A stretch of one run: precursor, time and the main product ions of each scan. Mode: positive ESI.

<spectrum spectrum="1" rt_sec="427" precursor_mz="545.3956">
<x>545.403 329.112 140.144 196.923 331.094 224.989 407.046 119.087 159.117 219.984 256.958 358.249 165.023 216.995 164.931 185.032 233.000 388.439 133.059 160.932 275.046 288.191 297.139 179.038 180.945 267.916 162.939 231.892 287.155 370.049 513.347 330.238 331.128 497.366 190.964 261.042</x>
<RelativeIntensity>1000 132 86 83 81 76 76 73 73 73 73 73 72 72 70 68 68 68 67 67 67 67 67 65 63 63 62 62 57 57 57 55 55 55 52 52</RelativeIntensity>
</spectrum>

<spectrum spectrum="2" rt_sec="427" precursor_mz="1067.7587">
<x>553.259 554.258 553.368 554.370 555.264 537.402 555.376 551.410 387.220 459.047 462.974 451.915 301.156 556.272 310.834 530.332 520.442 538.394 325.718 552.107 331.244 440.764 523.338 309.285 320.862 438.302 226.954 421.213 539.406 558.363 603.920 692.426 549.874 553.703 265.995 459.490</x>
<RelativeIntensity>1000 360 242 125 121 81 81 80 42 41 40 35 33 33 32 32 31 31 30 30 30 30 30 29 28 28 27 27 27 27 27 27 27 27 26 26</RelativeIntensity>
</spectrum>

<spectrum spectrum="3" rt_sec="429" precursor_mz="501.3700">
<x>501.374 499.169 151.074 499.596 240.907 334.068 142.995 143.069 361.216 386.183 467.331 386.832 392.206 223.127 392.888 470.369 187.054 292.866 397.871 419.516 195.104 360.082 250.733 253.872 496.940 380.870 440.802 463.192 410.071 410.498 483.775 497.423 352.669</x>
<RelativeIntensity>1000 105 94 78 75 75 73 73 69 69 68 66 66 64 64 60 59 57 57 57 52 50 48 48 46 44 43 39 37 36 34 30 25</RelativeIntensity>
</spectrum>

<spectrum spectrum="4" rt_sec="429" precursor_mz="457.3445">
<x>340.329 310.743 247.103 259.177 349.857 328.302 370.045 445.784 297.039 134.969 340.373 419.238 396.090 232.951 247.770 202.787 158.047 452.651 333.134 248.836 320.139 258.908 349.931</x>
<RelativeIntensity>1000 686 643 614 600 571 571 557 528 514 471 471 457 414 414 371 343 328 314 271 243 200 143</RelativeIntensity>
</spectrum>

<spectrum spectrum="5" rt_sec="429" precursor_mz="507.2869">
<x>179.074 197.079 505.305 505.345 161.043 465.186 180.081 314.212 315.897 311.315 467.176 335.168 150.129 483.224 195.009 505.253 448.267 151.939 223.148 269.989 337.164 507.291 257.082 151.079 106.890 446.241 335.266 306.188 336.043 447.273 489.373 385.100 451.217 300.811 134.066 159.959</x>
<RelativeIntensity>1000 835 796 767 553 495 485 466 466 437 427 417 398 398 369 369 359 350 350 350 350 350 330 311 301 281 272 233 233 233 233 223 146 136 126 97</RelativeIntensity>
</spectrum>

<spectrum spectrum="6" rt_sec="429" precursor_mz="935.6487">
<x>421.258 537.400 538.400 422.263 171.068 155.068 763.569 183.896 423.246 469.045 309.149 573.462 208.949 321.133 424.172 598.991 240.926 306.861 539.401 424.278 461.186 537.285 339.232 193.052 271.118 333.112 423.307 304.967 319.153 417.342 419.251 425.287 697.148 714.518 280.092 322.154</x>
<RelativeIntensity>1000 335 259 155 101 95 73 69 68 68 66 66 62 62 60 60 59 59 59 58 55 55 53 52 52 50 50 49 49 49 49 49 49 49 47 46</RelativeIntensity>
</spectrum>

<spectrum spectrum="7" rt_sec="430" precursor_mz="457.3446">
<x>398.927 338.104 397.879 109.065 212.233 303.936 344.701 177.964 310.024 455.306 288.884 136.044 233.003 382.196 157.097 302.951 195.975 447.530 452.258 235.055 406.055 445.376 371.168 450.389 452.452 452.753 454.287</x>
<RelativeIntensity>1000 962 962 942 942 885 865 808 750 750 712 692 692 692 673 673 654 596 519 500 442 442 423 423 308 288 250</RelativeIntensity>
</spectrum>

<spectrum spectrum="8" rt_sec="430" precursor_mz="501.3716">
<x>181.127 444.308 182.130 444.797 392.211 131.044 129.072 165.079 498.254 165.097 256.276 498.511 404.236 448.258 464.165 463.351 283.262 385.198 113.969 424.692</x>
<RelativeIntensity>1000 902 820 667 652 639 611 583 583 528 528 500 458 444 389 375 361 361 319 194</RelativeIntensity>
</spectrum>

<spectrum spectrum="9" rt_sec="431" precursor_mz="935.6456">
<x>421.256 422.259 537.392 171.068 153.055 309.133 539.394 154.053 227.125 538.398 423.260 361.235 607.388 125.062 421.189 321.001 321.150 362.299 537.156 172.064 422.722 303.156 423.463 203.760 336.762 173.901 229.128 417.126 422.319 539.421 162.941 171.039 209.119 210.119 353.140 394.911</x>
<RelativeIntensity>1000 262 147 84 71 56 53 51 47 47 46 43 42 39 35 33 32 32 32 31 31 30 30 30 30 29 28 28 28 28 28 27 27 27 27 27</RelativeIntensity>
</spectrum>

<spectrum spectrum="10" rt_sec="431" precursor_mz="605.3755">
<x>603.407 537.398 538.400 539.395 310.312 282.282 526.297 370.210 546.333 530.378 536.432 387.134 278.144 382.324 141.003 190.964 335.255 602.962 232.967 385.174 535.778 538.890 603.314 227.060 344.099 602.376 267.083 486.375 490.355 557.381 490.968 232.824 403.140 534.203 285.007 235.214</x>
<RelativeIntensity>1000 720 579 351 188 159 151 148 140 136 136 133 129 129 122 122 122 122 118 118 118 118 114 107 107 107 103 103 103 100 92 85 81 81 78 52</RelativeIntensity>
</spectrum>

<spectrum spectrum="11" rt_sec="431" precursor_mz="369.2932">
<x>369.294 258.917 324.315 351.172 266.995 157.799 162.943 309.289 324.347 217.235</x>
<RelativeIntensity>1000 373 273 273 255 242 242 205 130 118</RelativeIntensity>
</spectrum>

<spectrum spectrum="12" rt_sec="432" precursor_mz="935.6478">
<x>421.258 422.262 153.055 537.395 309.132 423.267 538.400 171.065 227.130 125.066 361.237 406.199 249.113 219.099 321.158 424.878 187.027 388.235 221.054 418.159 421.726 309.158 651.325 226.874 226.958 248.096 535.331 155.059 310.130 362.250 422.826 867.553 121.020 424.276 742.633 250.113</x>
<RelativeIntensity>1000 254 112 110 104 80 75 61 54 50 50 49 47 41 38 37 37 36 35 35 34 34 34 33 33 33 33 32 31 30 29 29 28 28 28 28</RelativeIntensity>
</spectrum>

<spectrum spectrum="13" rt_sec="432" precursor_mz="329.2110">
<x>162.934 186.125 185.013 122.977 157.959 240.265 150.957 233.003 287.070 203.868 118.927 130.944 164.938 172.942 208.987 222.990 252.966 256.967 167.000 220.977 171.952 172.987 188.918 218.999 123.923 165.929 168.981 265.025 102.911 218.860 144.934 181.025 182.942 259.020 167.085 180.948</x>
<RelativeIntensity>1000 790 620 500 500 480 450 450 440 430 420 420 420 420 410 410 410 410 400 400 390 390 390 390 380 370 370 370 360 360 350 350 350 350 340 340</RelativeIntensity>
</spectrum>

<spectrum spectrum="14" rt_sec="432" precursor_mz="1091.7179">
<x>577.332 579.332 578.333 240.958 580.335 409.146 411.149 242.958 410.151 538.375 396.367 384.035 581.324 576.330 628.299 195.104 406.781 450.224 412.101 449.072 410.186 577.543 593.363 206.918 505.804 522.678 550.397 464.195 241.965 252.859 576.435 578.454 372.819 375.340 548.852 244.949</x>
<RelativeIntensity>1000 427 384 372 218 216 188 107 99 92 86 84 81 80 78 77 77 73 71 68 65 65 65 64 64 64 64 62 61 61 61 61 59 59 59 58</RelativeIntensity>
</spectrum>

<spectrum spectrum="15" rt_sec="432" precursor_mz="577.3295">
<x>240.962 222.949 575.467 566.273 168.935 180.934 575.420 183.230 242.973 256.097 409.169 227.135 421.258 266.144 267.900 307.712 176.941 411.140 160.012 575.360 410.151 440.359 240.904 175.949 306.216 411.402 411.372 411.673 411.281 235.162</x>
<RelativeIntensity>1000 492 477 446 431 385 385 369 315 315 315 308 308 300 292 277 269 269 254 246 238 231 177 131 131 108 92 85 62 38</RelativeIntensity>
</spectrum>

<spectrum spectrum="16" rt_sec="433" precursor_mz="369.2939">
<x>369.299 200.819 190.992 324.337 366.414 349.980 217.999 283.253 309.216 297.043 168.054 196.246</x>
<RelativeIntensity>1000 460 371 355 323 290 274 250 242 234 194 73</RelativeIntensity>
</spectrum>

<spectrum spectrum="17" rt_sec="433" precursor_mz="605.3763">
<x>538.394 537.394 603.400 603.436 335.223 539.406 198.155 208.065 538.117 282.282 408.250 525.372 204.978 231.087 245.021 333.193 156.943 543.393 495.597 157.857 368.245 471.220 567.459 349.734 454.377 233.800 537.217 508.592 603.444 331.093 363.960 242.104 548.359 541.011 552.337 329.111</x>
<RelativeIntensity>1000 811 422 375 246 246 237 208 208 199 194 194 190 190 171 166 161 161 156 152 147 142 142 137 133 128 128 123 123 118 114 109 104 95 90 71</RelativeIntensity>
</spectrum>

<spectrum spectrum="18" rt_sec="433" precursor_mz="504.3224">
<x>501.359 502.388 392.210 444.303 190.124 181.117 236.127 301.996 289.192 218.131 184.883 208.145 441.346 148.849 191.121 160.032 191.039 249.113 446.306 463.202 124.110 375.286 392.183 252.138 349.109 243.124 437.232 137.838 179.079 502.310 197.091 334.127 423.185 445.327 390.199 467.560</x>
<RelativeIntensity>1000 883 604 604 541 514 514 469 432 423 378 378 378 369 342 324 324 324 324 324 315 315 306 297 297 288 288 252 252 252 243 234 225 225 207 207</RelativeIntensity>
</spectrum>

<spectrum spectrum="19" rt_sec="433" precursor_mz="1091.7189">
<x>577.336 579.333 578.342 240.960 580.335 409.148 411.153 242.950 581.342 578.401 410.205 439.149 577.473 577.019 223.913 168.938 243.966 573.620 284.302 569.580 621.380 577.110 519.499 371.061 412.142 614.892 216.925 496.452 210.994 548.382 769.654 313.053 363.372 474.107 581.099 581.288</x>
<RelativeIntensity>1000 629 278 271 256 150 133 122 105 90 89 81 73 70 69 67 67 67 64 64 64 62 61 59 59 59 58 58 55 55 50 48 48 48 48 48</RelativeIntensity>
</spectrum>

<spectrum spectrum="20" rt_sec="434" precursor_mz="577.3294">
<x>240.964 575.453 242.964 293.180 166.089 575.308 122.942 280.156 266.148 409.148 577.333 182.141 243.081 168.942 371.180 562.326 575.437 306.900 411.140 399.174 574.354 575.408 184.883 342.230 575.418 184.059 393.224 447.299 170.941 243.963 531.833 575.349 233.012 126.865 574.507 495.344</x>
<RelativeIntensity>1000 406 368 368 346 338 331 331 316 316 316 308 308 286 278 278 278 271 271 263 256 256 248 248 248 241 241 241 233 226 211 211 203 158 158 38</RelativeIntensity>
</spectrum>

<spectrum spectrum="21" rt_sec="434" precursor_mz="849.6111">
<x>537.396 538.399 539.393 143.016 335.220 141.041 537.231 537.142 161.024 468.756 534.848 474.202</x>
<RelativeIntensity>1000 373 135 56 36 31 26 24 23 21 21 21</RelativeIntensity>
</spectrum>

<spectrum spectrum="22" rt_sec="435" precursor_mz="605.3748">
<x>537.399 538.401 539.394 312.859 597.682 364.914 603.400 354.357 262.933 158.964 203.005 194.926 180.932 277.212 418.440 431.243 574.387 267.064 602.401 253.125 538.486 285.007 325.277 521.396 215.035 293.244 326.214 404.240 405.065 459.815 465.320 544.367 579.349 548.387 383.010 162.933</x>
<RelativeIntensity>1000 673 460 280 270 256 256 251 223 213 208 204 199 199 194 194 194 185 180 175 171 166 166 161 156 156 156 156 156 156 156 147 147 142 137 128</RelativeIntensity>
</spectrum>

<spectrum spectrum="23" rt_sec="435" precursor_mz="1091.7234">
<x>577.337 578.338 579.335 240.962 409.147 242.959 580.337 411.148 411.181 410.146 412.139 230.887 392.995 576.980 357.237 363.027 224.944 241.965 344.694 469.977 370.800 373.149 404.652 427.322 180.934 581.329 509.966 226.953 471.302 535.838 556.817 919.660 228.086 576.415 581.420 583.846</x>
<RelativeIntensity>1000 377 377 223 223 194 161 155 88 83 78 68 61 60 59 58 57 55 55 54 52 52 52 52 47 47 46 45 45 45 45 45 44 43 43 43</RelativeIntensity>
</spectrum>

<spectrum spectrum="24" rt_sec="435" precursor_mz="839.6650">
<x>837.559 325.274 537.398 208.777 538.385 369.295 326.276 400.814 113.131 539.399 540.381 224.005 362.299 320.866 783.558 837.541 185.891 406.163 329.183 837.200 237.951 485.563 837.735 203.022 340.201 306.920 677.001 836.480 362.940 322.243 671.487 833.116 697.453 606.183 663.399 287.843</x>
<RelativeIntensity>1000 929 890 543 417 402 394 378 370 323 315 307 307 299 299 299 291 268 260 260 244 228 228 213 213 205 205 205 189 181 181 181 165 142 142 110</RelativeIntensity>
</spectrum>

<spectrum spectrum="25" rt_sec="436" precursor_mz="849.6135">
<x>537.394 538.400 539.390 143.020 335.212 809.026 779.590 324.021 337.058 184.888 537.534 251.127 359.946 200.870 393.749 779.555 205.192 135.117 256.830 281.092 540.393 348.128 474.175 497.166 840.052 225.150 377.139 299.221 452.935 541.396 589.766 459.311 533.164 742.385 337.091 846.606</x>
<RelativeIntensity>1000 582 169 86 79 60 56 55 50 47 45 43 42 41 41 41 40 39 39 39 39 38 38 37 37 36 35 35 35 35 35 34 33 33 32 32</RelativeIntensity>
</spectrum>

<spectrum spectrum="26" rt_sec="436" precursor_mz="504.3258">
<x>444.309 445.320 502.387 316.255 504.322 154.128 163.115 195.062 122.070 218.119 501.344 183.139 123.078 207.104 180.137 254.136 447.265 501.375 226.211 248.096 463.198 181.974 371.168 163.136 236.132 258.156 108.055 161.104 208.130 226.074 320.851 392.203 296.984 184.883 208.211 430.479</x>
<RelativeIntensity>1000 647 627 569 549 520 510 510 500 500 500 490 480 480 471 471 461 461 441 441 441 431 431 412 412 412 392 392 392 392 392 392 382 373 373 363</RelativeIntensity>
</spectrum>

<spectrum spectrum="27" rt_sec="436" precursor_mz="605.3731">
<x>537.392 538.397 431.247 539.403 206.074 146.101 264.203 491.281 463.308 340.755 409.269 523.370 184.989 505.656 226.957 291.148 544.399 317.754 486.419 546.356 178.998 333.152 333.276 311.091 493.370 543.381 602.205 602.356 308.198 243.956 270.922 325.212 421.164 269.153 603.404 334.123</x>
<RelativeIntensity>1000 283 206 203 162 156 143 143 140 131 131 131 128 128 125 125 125 122 122 122 118 118 118 109 109 109 109 109 106 100 100 100 97 93 93 90</RelativeIntensity>
</spectrum>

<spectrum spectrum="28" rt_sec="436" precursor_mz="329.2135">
<x>222.991 220.983 134.936 273.041 98.972 236.975 194.096 180.947 172.951 160.925 247.031 162.937 179.934 116.933 171.029 218.989 232.994 144.946 164.923 138.942 156.983 235.003 247.006 312.134 182.942 224.995 181.958 239.248 167.016 187.005 190.970 237.898 189.981 196.921 164.932 202.974</x>
<RelativeIntensity>1000 627 576 559 483 483 449 415 398 381 381 373 373 365 365 365 356 347 339 331 331 331 331 331 313 305 288 288 280 280 280 271 263 263 254 246</RelativeIntensity>
</spectrum>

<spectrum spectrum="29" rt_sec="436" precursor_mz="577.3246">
<x>240.960 186.949 242.961 168.939 357.169 161.026 411.161 411.139 169.943 412.133 574.453 575.365 506.305 575.373 409.146 411.148 290.205 347.174 539.418 241.966 557.258 214.758 410.144 222.946 463.308 537.497 575.392 575.414 409.209 226.068 159.049 241.847 574.406 255.228 575.188</x>
<RelativeIntensity>1000 551 469 354 354 340 306 299 259 259 259 259 252 252 245 245 231 231 218 211 211 197 190 184 177 177 177 177 170 122 109 102 88 82 48</RelativeIntensity>
</spectrum>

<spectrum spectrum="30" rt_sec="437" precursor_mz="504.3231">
<x>504.330 236.127 333.198 501.385 216.105 276.126 463.188 121.097 193.121 502.305 460.160 189.093 444.313 164.071 303.155 332.208 137.058 162.126 291.247 388.243 153.050 190.118 440.409 303.180 445.322 152.986 390.174 502.366 163.114 208.145 217.115 461.155 489.399 355.076 418.281 394.847</x>
<RelativeIntensity>1000 929 917 786 607 571 560 524 512 512 500 488 476 464 452 452 440 440 428 417 405 405 405 393 381 369 357 357 345 345 333 333 333 322 322 310</RelativeIntensity>
</spectrum>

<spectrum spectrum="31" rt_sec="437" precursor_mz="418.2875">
<x>418.286 310.133 358.158 362.235 179.089 416.248 307.161 304.154 330.231 357.248 118.089 331.998 217.129</x>
<RelativeIntensity>1000 586 434 333 323 323 293 283 273 252 242 242 51</RelativeIntensity>
</spectrum>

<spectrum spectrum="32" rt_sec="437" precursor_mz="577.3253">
<x>240.956 409.147 168.937 386.261 411.148 329.168 408.987 194.881 155.078 184.890 329.204 575.376 195.955 242.952 235.984 311.161 530.162 224.947 575.461 186.951 196.937 379.151 180.945 188.945 513.468 138.071 575.541 233.076 296.336 301.132 575.059 412.274 575.221 521.328 241.767 152.922</x>
<RelativeIntensity>1000 333 301 290 290 285 247 237 231 231 226 226 220 220 215 215 215 210 194 188 183 172 167 167 167 161 161 156 151 134 134 124 124 118 91 70</RelativeIntensity>
</spectrum>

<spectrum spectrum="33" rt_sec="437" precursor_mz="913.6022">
<x>399.212 400.218 401.210 300.145 537.390 397.327 401.285 341.174 749.429 403.336 476.271 142.955 631.396 265.956 387.823 330.122 336.167 372.185 384.245 122.073 243.947 630.316 226.951 321.179 713.496 441.215 397.251 402.134 617.362 185.888 325.061 371.172 538.393 844.638 516.992 401.311</x>
<RelativeIntensity>1000 965 297 242 223 203 203 195 188 184 184 180 180 164 156 152 152 152 152 148 148 148 145 145 145 141 137 137 137 133 133 133 133 133 129 125</RelativeIntensity>
</spectrum>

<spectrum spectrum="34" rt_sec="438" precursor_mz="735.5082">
<x>339.137 110.982 537.386 421.168 351.094 246.069 489.575 673.453 183.190 271.141 402.317 539.377 561.334 279.832 733.504 658.445 693.453 447.837 563.339 678.347 306.206 571.081 237.003 523.274 224.106 497.357 326.796 332.110 302.892 336.886 158.961 650.665 686.828 447.033 399.197 733.787</x>
<RelativeIntensity>1000 758 758 712 697 682 682 682 652 636 606 576 576 545 545 530 515 500 485 485 470 470 455 455 439 439 424 409 379 379 364 348 348 333 318 273</RelativeIntensity>
</spectrum>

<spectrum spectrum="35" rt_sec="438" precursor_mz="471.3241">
<x>471.328 116.056 129.117 118.054 209.082 425.336 109.105 373.207 456.130 329.100 184.891 259.116 405.389 137.007 351.340 277.145 195.123 429.364 142.940</x>
<RelativeIntensity>1000 396 351 313 313 306 299 299 284 276 269 269 246 231 224 209 194 142 67</RelativeIntensity>
</spectrum>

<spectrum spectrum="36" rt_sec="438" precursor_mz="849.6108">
<x>537.400 538.400 226.948 161.028 384.436 129.984 144.018 143.017 330.216 846.548 329.213 333.283 452.249 140.106 173.081 540.408 274.132 320.306 454.258 267.054 357.165 366.116 848.054 333.239 335.215 807.996 319.932 107.964 541.362 539.385 781.519 761.167 610.227 650.995 158.821 266.280</x>
<RelativeIntensity>1000 482 348 293 287 281 274 262 256 256 250 250 250 219 219 219 213 213 213 207 207 207 207 201 201 201 195 189 189 177 177 171 165 165 159 152</RelativeIntensity>
</spectrum>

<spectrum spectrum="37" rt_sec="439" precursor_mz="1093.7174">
<x>577.335 579.331 409.148 240.956 578.338 580.336 242.957 411.145 412.147 410.160 162.015 443.819 435.905 512.968 515.315 577.797 581.401 403.212 537.400 184.890 226.944 393.346 248.027 171.086 339.030 581.356 421.253 495.809 487.222 449.181 579.770 236.960 431.921 145.829 262.910 323.137</x>
<RelativeIntensity>1000 646 536 467 302 245 240 222 213 181 146 130 121 117 114 114 114 112 112 110 108 108 105 98 98 98 94 94 92 89 89 87 87 85 85 85</RelativeIntensity>
</spectrum>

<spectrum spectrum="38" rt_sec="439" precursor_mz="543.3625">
<x>541.396 540.394 162.940 193.102 404.148 170.948 180.946 421.160 254.209 257.114 275.105 491.162 511.162 156.980 284.100 210.974 221.003 165.929 247.029 331.135 401.125 240.947 329.109 434.249 219.978 236.966 330.126 507.152 487.420 517.332 540.885 208.972 340.955 245.015 541.442 172.976</x>
<RelativeIntensity>1000 755 496 452 430 355 341 341 333 326 326 326 311 304 289 274 274 267 267 267 267 259 259 259 252 252 252 252 244 244 237 230 230 222 215 207</RelativeIntensity>
</spectrum>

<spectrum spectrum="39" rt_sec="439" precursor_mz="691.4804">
<x>537.390 282.971 218.881 330.231 606.295 606.449 482.349 630.424 306.829 569.394 295.159 309.275 499.467 629.402 505.539 535.266 471.574 282.867 306.025 105.093 244.034 250.182 265.972 413.277 538.406 173.079 264.860 440.217 651.432 689.514 277.165 529.769 676.586 689.441 467.034 607.456</x>
<RelativeIntensity>1000 729 686 686 686 671 614 600 586 586 572 557 557 557 543 543 514 500 500 486 486 486 486 486 486 457 457 457 457 457 443 443 443 443 428 414</RelativeIntensity>
</spectrum>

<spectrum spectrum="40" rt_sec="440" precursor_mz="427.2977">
<x>311.296 308.212 135.004 393.094 195.096 216.977 123.118 297.819 256.120 192.008 219.105 425.222 146.072 273.029 371.153</x>
<RelativeIntensity>1000 942 846 846 827 827 750 712 692 654 577 462 423 423 404</RelativeIntensity>
</spectrum>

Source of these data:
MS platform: maXis
Preparation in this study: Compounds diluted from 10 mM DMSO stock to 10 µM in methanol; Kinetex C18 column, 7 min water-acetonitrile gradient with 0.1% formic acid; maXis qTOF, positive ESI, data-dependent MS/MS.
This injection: method: Bruker maXis qTOF, positive ESI, C18 reversed phase LC-MS/MS; material: natural product library compound MLS001140964; run type: standard
Study: NIH Natural Products Library
